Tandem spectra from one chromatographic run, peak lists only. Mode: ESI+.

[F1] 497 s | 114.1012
41.0378 999
68.0488 994
44.0485 918
43.0546 186
77.0362 124
69.0718 118
44.0122 94
55.0550 53

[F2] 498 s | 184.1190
82.9974 999
111.0027 432
101.0062 267
124.9987 162
111.0601 116
98.9835 105
86.0980 82
126.0932 64
71.0756 59
125.0720 59
83.0344 48
149.0384 43
139.0113 41
97.0732 39
121.0657 39
110.0728 28
98.0586 26
80.9726 24

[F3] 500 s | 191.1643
84.0799 999
85.0837 202
148.1107 112
86.0856 71
130.0834 37
108.9024 34
128.0701 32
60.0802 29
132.0925 26
61.0830 26
86.0605 24
128.1051 22
70.0639 20

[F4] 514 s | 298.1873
282.0534 999
266.0218 661
193.1078 325
239.1156 280
249.9889 203
265.0220 66
166.0939 57
178.0970 53
208.0336 49
281.0492 48
73.0460 48
165.0868 43
248.9891 43
148.0876 37
197.1383 35
140.0690 32
267.9978 31
207.0358 27
195.1304 25
74.0484 24

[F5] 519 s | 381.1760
226.1104 999
259.0699 684
329.1083 682
181.0854 562
153.0887 460
163.0796 427
322.1278 375
208.1007 323
209.0759 302
198.1126 294
267.9636 273
304.0888 218
128.9567 190
346.1370 155
328.1329 151
135.0784 141
106.0612 129
93.0679 81
304.9027 73
287.0573 71
227.0944 63
190.0918 58

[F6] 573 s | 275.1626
128.9516 999
127.0767 425
196.1178 352
78.9846 223
95.0622 184
72.0773 160
70.0674 53

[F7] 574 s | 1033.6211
970.5515 999
970.5965 145
272.2054 92
1015.6929 79
1033.6096 40
973.7424 39

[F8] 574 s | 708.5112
663.4597 999
607.3954 319
708.5151 135
551.3362 59

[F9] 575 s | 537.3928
537.3972 999
282.0507 243
281.0459 183
416.0371 83
341.0234 71
299.3156 57
342.0294 55
329.2145 49
327.9755 49
326.9573 49
504.0961 49
504.1197 37
147.0629 33
300.0585 28
416.0540 28
282.2813 27
223.0605 24
281.0596 23
416.0102 22
148.0645 13
504.1330 12
221.0820 8

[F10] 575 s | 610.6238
356.0743 999
355.0754 832
565.5677 383
281.0511 216
355.0594 194
327.3459 140
282.0630 108
222.0827 96
309.3163 91
400.9770 77
73.0447 72
221.0924 57
415.0479 53

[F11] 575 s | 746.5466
647.4607 999
746.5518 119
647.4927 83
551.8002 51

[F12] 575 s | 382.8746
182.0803 999
183.0859 751
154.0829 184
154.0883 138
328.9205 134
46.0648 126

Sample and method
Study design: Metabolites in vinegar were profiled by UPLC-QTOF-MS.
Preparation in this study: UPLC-QTOF-MS of vinegar, positive mode.
Run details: method: positive mode UPLC-QTOF; run type: pooled QC
Data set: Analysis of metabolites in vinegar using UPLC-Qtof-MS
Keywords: vinegar
Repository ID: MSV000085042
